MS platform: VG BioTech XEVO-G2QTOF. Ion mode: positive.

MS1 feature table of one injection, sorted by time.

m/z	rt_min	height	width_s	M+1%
449.230	5.32	1.3e3	3	37
1121.514	5.32	8.5e2	1	-
1086.483	5.32	7.5e2	2	-
586.229	5.32	8.8e2	3	-
1069.505	5.32	1.0e3	1	-
1187.476	5.32	9.9e2	3	57
551.232	5.32	5.9e2	1	-
422.196	5.33	9.8e2	1	-
776.359	5.33	6.4e2	1	-
471.272	5.33	1.4e3	2	-
415.235	5.33	5.5e2	1	-
487.262	5.33	8.9e2	1	-
1204.475	5.33	6.2e2	2	-
1104.349	5.33	5.8e2	3	-
301.180	5.33	1.1e3	2	-
567.239	5.33	8.1e2	1	-
285.183	5.33	5.7e2	1	-
139.075	5.33	8.3e2	2	-
453.261	5.34	8.9e2	2	-
151.075	5.34	8.0e2	3	-
1086.469	5.34	6.0e2	1	-
421.274	5.34	1.8e3	3	29
185.081	5.34	1.0e3	2	-
533.222	5.34	8.9e2	2	-
471.275	5.34	1.8e3	2	-
489.287	5.34	1.3e3	2	-
687.350	5.34	6.1e2	1	-
187.096	5.34	5.6e2	3	-
487.271	5.34	1.3e3	0	-
435.254	5.34	9.4e2	4	-
796.349	5.34	6.9e2	1	-
687.340	5.34	6.6e2	2	-
440.288	5.35	1.1e3	2	-
569.242	5.35	7.2e2	5	-
1105.111	5.35	6.3e2	1	-
457.296	5.35	1.5e3	3	37
219.177	5.36	9.1e2	1	-
705.349	5.36	6.8e2	2	-
725.362	5.36	5.7e2	1	-
590.266	5.36	1.1e3	1	-
